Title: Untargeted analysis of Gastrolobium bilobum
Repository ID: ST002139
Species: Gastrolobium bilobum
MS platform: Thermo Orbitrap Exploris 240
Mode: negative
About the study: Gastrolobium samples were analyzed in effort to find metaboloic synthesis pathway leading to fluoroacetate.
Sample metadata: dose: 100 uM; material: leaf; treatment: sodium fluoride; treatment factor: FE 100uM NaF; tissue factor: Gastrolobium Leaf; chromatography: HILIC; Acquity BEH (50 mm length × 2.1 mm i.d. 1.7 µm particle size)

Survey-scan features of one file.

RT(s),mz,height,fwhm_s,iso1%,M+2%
39,273.0229,1.1e5,2,-,-
40,234.8323,6.2e4,20,-,-
40,394.1720,5.1e4,4,-,-
40,159.0299,6.0e5,2,9,-
40,222.0255,1.9e5,2,-,-
40,97.0295,8.4e4,2,-,-
40,163.8974,6.4e4,8,-,-
40,213.0171,2.0e5,4,8,-
40,244.0074,5.3e4,2,-,-
41,540.0996,2.7e5,5,29,10
41,132.0302,7.6e4,2,-,-
41,240.0361,5.4e5,4,9,-
41,177.0405,1.5e5,4,-,-
41,295.1146,1.0e5,2,-,-
41,232.1190,9.5e4,3,-,-
41,213.8796,8.5e4,15,-,-
41,93.0079,4.1e5,2,-,-
41,223.0461,1.5e5,4,-,-
41,215.0142,6.8e4,4,-,-
41,291.0334,2.4e5,4,-,-
41,254.0438,5.7e4,4,-,-
42,194.9058,1.0e5,17,-,-
42,341.0302,5.3e4,4,-,-
42,263.0021,8.7e4,5,-,-
42,206.0670,5.5e5,3,-,-
42,223.0572,4.1e5,3,-,-
42,332.0602,6.0e4,4,-,-
42,281.0626,1.9e5,5,-,-
42,196.0382,1.2e5,2,-,-
42,401.1090,6.8e4,3,-,-
42,274.0545,5.3e4,2,-,-
43,448.1099,1.4e5,3,-,-
43,128.9596,1.8e5,27,-,-
43,93.0079,3.9e5,2,-,-
43,340.1249,7.5e4,5,-,-
43,180.9731,5.9e4,11,-,-
44,385.1142,1.5e5,3,-,-
44,499.1798,1.2e5,4,-,-
44,175.0612,3.0e5,7,-,-
44,421.1636,2.6e5,3,-,-
44,212.0048,1.0e5,6,-,-
44,391.0801,1.4e5,4,34,-
44,132.8679,1.4e5,28,-,-
44,419.1027,1.4e5,3,-,-
44,66.0098,8.8e4,1,-,-
44,423.0910,5.6e4,3,-,-
44,184.9849,5.2e4,7,-,-
44,187.0612,6.9e5,2,10,-
44,469.0966,8.1e4,3,-,-
44,286.9863,6.9e4,2,-,-
44,422.1669,6.4e4,4,-,-
44,164.8361,1.1e5,16,-,-
45,390.8703,1.1e5,15,-,-
45,244.0045,7.9e4,4,-,-
45,267.1085,5.9e4,3,-,-
45,162.8391,2.4e5,18,-,-
45,209.0432,1.1e5,2,-,-
45,169.8340,9.3e4,17,-,-
45,393.0773,6.5e4,3,-,-
45,423.1607,8.1e4,4,-,-
45,181.0717,1.0e5,2,-,-
45,235.0208,8.2e4,13,-,-
45,253.0679,6.6e4,4,-,-
45,309.1193,5.2e4,4,-,-
45,355.1036,5.6e5,4,19,-
45,162.0853,6.5e4,4,-,-
45,118.9242,6.0e4,5,-,-
45,389.1353,5.5e4,5,-,-
45,197.9632,1.4e5,15,-,-
46,189.9315,7.1e4,20,-,-
46,512.2039,5.8e4,7,-,-
46,170.8709,5.9e4,4,-,-
46,300.1089,1.3e5,3,-,-
46,286.0180,5.3e4,4,-,-
46,160.8420,2.6e5,17,-,-
46,173.0455,1.1e5,3,-,-
46,275.0708,5.5e4,3,-,-
46,167.8367,8.1e4,16,-,-
47,131.0350,6.6e5,1,-,-
47,216.0126,6.7e4,3,-,-
47,327.0873,6.6e4,3,-,-
47,348.0338,6.4e4,8,-,-
47,296.1364,8.9e4,4,-,-
47,227.0558,5.9e4,3,-,-
47,323.0621,6.5e4,2,-,-
48,230.9600,1.0e5,2,-,-
48,115.0401,5.8e4,4,-,-
48,249.0436,2.1e5,7,-,-
48,299.0404,7.5e4,5,-,-
48,102.9568,5.9e4,6,-,-
48,498.0243,8.2e4,3,-,-
48,234.9729,8.1e4,3,-,-
48,339.0668,5.4e4,3,-,-
48,363.0809,5.4e4,4,-,-
49,357.0981,1.4e5,4,-,-
49,117.0193,5.7e4,1,-,-
49,298.0369,6.5e5,8,-,-
49,146.9386,4.2e5,28,-,-
49,348.1024,1.0e5,3,-,-
49,136.8917,6.9e4,5,-,-
49,227.0543,5.3e4,2,-,-
49,364.0887,4.8e5,4,17,-
49,233.9432,1.2e5,8,-,-
49,134.8946,1.4e5,15,-,-
50,337.0695,1.6e5,4,20,-
50,172.0252,1.0e5,18,-,-
51,231.9454,1.9e5,9,-,-
51,285.0980,7.1e4,3,-,-
51,85.0295,6.7e4,3,-,-
51,235.9979,5.8e4,8,-,-
51,279.9779,6.1e4,3,-,-
51,80.0016,5.7e4,3,-,-
51,345.1191,9.0e4,3,-,-
51,287.1501,6.4e4,4,-,-
52,233.9725,6.0e5,7,-,-
52,93.0079,4.0e5,4,-,-
52,99.0088,3.5e5,3,-,-
52,198.0400,1.3e5,7,-,-
52,180.0527,2.4e5,7,-,-
52,66.0098,9.0e4,1,-,-
52,262.9753,1.2e5,9,-,-
52,231.0771,3.6e5,12,-,-
52,135.0445,1.5e5,7,-,-
52,294.0751,5.7e4,6,-,-
53,235.0584,1.8e5,3,-,-
53,187.0612,8.7e4,3,-,-
53,320.9808,8.1e4,4,-,-
53,102.9488,9.4e4,9,-,-
53,127.9243,6.5e4,4,-,-
53,100.0040,4.2e5,2,-,-
53,299.0658,6.2e4,5,-,-
53,292.1052,5.4e4,1,-,-
54,99.0087,4.6e5,1,-,-
54,157.0143,2.6e5,3,-,-
54,318.9395,6.6e4,6,-,-
54,227.0592,5.8e4,1,-,-
54,274.0190,7.6e4,3,-,-
54,232.0810,6.0e4,5,-,-
54,93.0079,3.8e5,2,-,-
54,299.0773,1.1e5,3,-,-
54,381.0676,1.2e5,3,-,-
54,100.0040,4.3e5,1,-,-
55,215.0142,1.1e5,3,-,-
55,85.0295,1.0e5,3,-,-
55,159.0299,5.3e4,3,-,-
55,72.9931,1.6e5,4,-,-
55,240.0361,4.5e5,3,8,-
55,157.0506,1.4e5,5,-,-
55,213.0171,2.7e5,3,-,-
55,451.2016,8.4e4,3,-,-
55,202.0735,5.9e4,3,-,-
55,99.0087,5.6e5,2,-,-
55,177.0404,3.4e5,3,9,-
55,291.0335,1.5e5,2,-,-
56,150.0561,2.4e5,4,-,-
56,452.2138,8.4e4,4,-,-
56,137.0356,6.0e4,2,-,-
56,415.0858,5.7e4,3,-,-
56,231.9465,5.7e4,1,-,-
56,450.1980,3.4e5,3,-,-
56,100.0040,2.5e5,3,-,-
56,337.0686,1.2e5,3,-,-
56,230.0128,5.7e4,1,-,-
56,339.0669,5.3e4,3,-,-
56,433.2081,3.0e5,3,-,-
56,223.0459,2.0e5,3,-,-
56,349.0777,1.7e5,4,15,-
56,423.1792,9.8e4,2,-,-
57,253.0314,1.1e5,3,-,-
57,466.1930,5.2e4,3,-,-
57,111.0087,5.2e5,1,-,-
57,434.2114,7.4e4,4,-,-
57,88.0040,7.9e4,3,-,-
58,449.2030,6.8e4,4,-,-
58,183.9918,5.9e4,2,-,-
58,281.0514,1.5e5,5,-,-
58,337.0781,8.6e4,3,-,-
58,190.0544,5.3e4,3,-,-
58,365.1088,5.2e4,2,-,-
58,173.0819,1.6e5,3,-,-
58,340.9214,8.2e4,5,-,-
58,315.8845,5.8e4,4,-,-
58,447.0934,5.2e4,3,-,-
58,273.9423,8.8e4,2,-,-
58,280.0311,1.4e5,2,-,-
58,280.9158,9.8e4,3,-,-
58,503.1953,5.5e4,1,-,-
58,293.0347,7.4e4,3,-,-
58,227.0558,1.0e5,4,-,-
58,63.5039,5.7e4,1,-,-
59,91.0082,2.8e5,1,-,-
59,230.9677,7.8e4,2,-,-
59,399.9352,9.3e4,2,-,-
59,199.9603,8.6e4,2,-,-
59,191.0562,7.0e4,2,-,-
59,288.9495,5.8e4,2,-,-
59,281.0991,2.7e5,3,-,-
59,233.9363,7.7e4,3,-,-
59,56.7493,5.9e4,1,-,-
59,132.9918,5.6e4,2,-,-
59,318.0287,1.5e5,2,-,-
59,303.0811,1.2e5,3,-,-
59,292.0311,6.3e5,7,-,-
59,204.0854,9.6e4,2,-,-
59,219.1067,1.9e5,3,-,-
59,160.0616,1.0e5,1,-,-
59,156.9753,8.0e4,1,-,-
60,286.0908,1.6e5,2,-,-
60,414.1018,1.4e5,2,-,-
60,68.0016,1.3e5,2,-,-
60,80.9165,1.2e5,1,-,-
60,405.0064,1.1e5,2,-,-
60,503.1959,1.1e5,1,-,-
60,231.9241,9.1e4,2,-,-
60,66.0098,8.5e4,3,-,-
60,257.0229,1.3e5,2,-,-
60,345.9634,8.3e4,3,-,-
60,172.9995,9.9e4,1,-,-
60,56.7494,8.9e4,1,-,-
60,173.0455,2.2e5,5,-,-
60,366.0761,1.2e5,2,-,-
60,398.9497,8.0e4,2,-,-
60,335.9424,7.0e4,2,-,-
60,308.9556,2.3e5,3,-,-
60,307.0173,2.0e5,8,-,-
60,253.9928,1.5e5,4,-,-
60,334.0780,1.4e5,2,-,-
60,63.5043,9.7e4,2,-,-
60,307.9348,1.4e5,4,-,-
60,231.9392,1.2e5,3,-,-
61,254.0377,1.7e5,2,-,-
61,352.0887,1.5e5,3,-,-
61,417.9473,1.2e5,1,-,-
61,98.9392,6.9e4,1,-,-
61,80.9168,2.6e5,1,-,-
61,63.5042,1.0e5,1,-,-
61,365.0715,6.0e5,6,-,-
61,402.9465,1.0e5,1,-,-
61,384.9816,9.7e4,2,-,-
61,257.9870,1.5e5,3,-,-
61,257.0231,1.3e5,2,-,-
61,332.9496,1.1e5,3,-,-
62,405.0943,2.1e5,3,-,-
62,288.9568,1.9e5,3,-,-
62,554.9963,1.6e5,6,-,-
62,337.0192,1.4e5,2,-,-
62,387.0758,1.0e5,1,-,-
62,331.9478,5.9e5,5,-,-
62,309.0464,3.3e5,5,-,-
62,308.9842,2.8e5,5,-,-
62,117.0193,2.3e5,4,-,-
62,80.9169,5.0e5,2,-,-
62,230.9978,3.4e5,5,-,-
62,182.9702,3.2e5,6,-,-
62,425.0031,3.1e5,3,-,-
62,172.9993,1.8e5,2,-,-
62,166.9962,6.1e5,4,-,-
62,415.0129,3.5e5,3,-,-
62,405.0065,1.5e5,3,-,-
62,134.0471,8.7e4,1,-,-
62,435.9582,3.2e5,3,-,-
62,381.0311,2.3e5,3,-,-
62,197.0067,2.2e5,4,-,-
62,324.9582,1.7e5,4,-,-
62,280.0309,1.3e5,1,-,-
62,56.7494,1.2e5,1,-,-
63,259.0071,3.9e5,5,-,-
63,503.1958,2.0e5,4,-,-
63,291.9464,2.0e5,5,-,-
63,59.0133,1.4e5,4,-,-
63,93.0206,1.4e5,1,-,-
63,274.9482,4.9e5,4,-,-
63,250.0027,2.9e5,2,-,-
63,418.9551,2.1e5,4,-,-
63,272.9246,2.0e5,3,-,-
63,517.2113,1.7e5,2,-,-
63,242.0000,1.5e5,1,-,-
63,63.5043,1.4e5,1,-,-
63,193.0240,1.4e5,2,-,-
63,272.0260,3.0e5,3,-,-
63,245.0070,2.6e5,1,-,-
63,189.0041,2.1e5,3,-,-
63,78.9178,1.7e5,4,-,-
63,78.9191,3.7e5,3,-,-
63,401.9481,1.9e5,5,-,-
63,220.7667,1.8e5,3,-,-
63,393.0313,1.3e5,4,-,-
63,176.0282,1.3e5,3,-,-
63,222.7648,4.5e5,3,-,-
63,256.9706,4.3e5,7,-,-
63,176.8173,3.7e5,3,-,-
63,430.9870,2.2e5,4,-,-
63,174.0169,5.0e5,4,-,-
63,224.7628,4.2e5,3,-,-
63,112.0121,3.6e5,4,-,-
63,180.8129,2.6e5,4,-,-
63,290.9544,2.3e5,3,-,-
63,368.0441,1.5e5,5,-,-
63,489.1799,1.4e5,1,-,-
63,83.0138,4.8e5,4,-,-
64,410.0214,4.1e5,1,-,-
64,669.1303,1.1e5,1,-,-
64,93.0079,4.5e5,9,-,-
64,175.0612,2.8e5,6,-,-
64,386.0568,1.3e5,4,-,-
64,272.9352,5.7e5,1,-,-
64,178.8152,4.6e5,5,-,-
64,321.0463,2.0e5,1,-,-
64,337.0778,1.1e5,1,-,-
64,477.1040,1.9e5,5,-,-
64,280.0312,1.3e5,2,-,-
64,194.0459,2.1e5,2,-,-
64,312.0950,1.1e5,3,-,-
64,101.0244,4.4e5,5,-,-
64,150.0561,2.9e5,2,-,-
64,275.0410,2.6e5,2,-,-
64,356.0128,1.8e5,6,-,-
64,348.0151,1.3e5,1,-,-
64,521.0415,1.2e5,1,-,-
64,339.1049,1.6e5,2,-,-
65,368.0623,2.5e5,1,-,-
65,101.0130,1.2e5,2,-,-
65,311.1691,8.1e4,3,-,-
65,115.0037,2.2e5,6,-,-
65,73.0295,3.8e5,6,-,-
65,336.9990,3.2e5,2,-,-
65,177.0404,1.5e5,3,-,-
65,382.0629,3.1e5,1,-,-
65,278.1245,1.0e5,2,-,-
65,375.0158,1.4e5,3,-,-
65,80.9749,1.2e5,2,-,-
65,357.0051,4.0e5,2,-,-
65,322.1143,3.3e5,3,-,-
65,196.1077,1.5e5,2,-,-
66,144.0020,4.0e5,4,-,-
66,68.0016,1.2e5,2,-,-
66,190.0357,4.2e5,4,-,-
66,492.3138,1.3e5,2,-,-
66,195.1008,7.5e4,2,-,-
66,68.0142,5.5e4,3,-,-
66,163.0248,1.7e5,8,-,-
66,113.9914,1.3e5,2,-,-
66,184.0747,7.5e4,3,-,-
66,335.0983,5.6e4,2,-,-
66,223.0459,1.6e5,3,-,-
66,190.8424,6.2e4,4,-,-
66,146.0176,5.5e4,2,-,-
66,294.0282,1.1e5,3,-,-
66,206.1033,1.0e5,2,-,-
67,134.0472,8.8e4,5,-,-
67,386.0731,5.3e4,3,-,-
67,236.0413,2.4e5,4,-,-
67,620.3245,5.1e4,1,-,-
67,61.9884,5.6e5,1,-,-
67,263.0408,2.9e5,3,-,-
67,244.9854,5.1e4,1,-,-
67,90.9998,3.0e5,2,-,-
67,211.0936,1.3e5,3,-,-
67,131.0350,7.5e4,6,-,-
68,433.2081,2.7e5,2,26,-
68,73.0295,1.3e5,2,-,-
68,128.9596,1.3e5,10,-,-
68,307.0671,9.5e4,1,-,-
68,281.0514,4.0e5,2,-,-
68,449.2027,9.5e4,3,-,-
68,325.0777,1.9e5,2,-,-
68,397.0441,5.1e4,1,-,-
68,237.0089,2.3e5,6,-,-
68,242.0671,1.6e5,2,-,-
68,337.0778,1.3e5,2,-,-
68,175.0612,1.2e5,3,-,-
68,309.0464,1.1e5,2,-,-
68,353.1090,1.1e5,2,-,-
68,291.0358,7.4e4,1,-,-
68,161.0820,6.8e4,1,-,-
68,280.0311,1.6e5,4,-,-
68,173.0455,9.1e4,3,-,-
68,547.1569,5.5e4,1,-,-
68,365.0727,1.3e5,3,-,-
68,331.9479,1.1e5,4,-,-
68,257.9868,6.5e4,2,-,-
68,250.0027,1.3e5,3,-,-
68,434.0939,1.2e5,2,-,-
68,450.1980,7.9e4,2,-,-
69,287.1501,1.5e5,2,27,-
69,228.0838,1.4e5,3,-,-
69,292.0311,9.1e4,3,-,-
69,238.0091,9.0e4,4,-,-
69,405.0063,7.5e4,3,-,-
69,318.9797,6.8e4,2,-,-
69,311.0183,6.4e4,2,-,-
69,63.5042,5.3e4,1,-,-
69,88.0039,7.7e4,4,-,-
69,212.9792,7.3e4,1,-,-
69,554.9968,6.6e4,5,-,-
69,308.9840,6.5e4,3,-,-
69,390.8704,5.3e4,2,-,-
69,344.9789,5.1e4,3,-,-
69,93.0206,1.5e5,2,-,-
69,356.0129,1.3e5,2,-,-
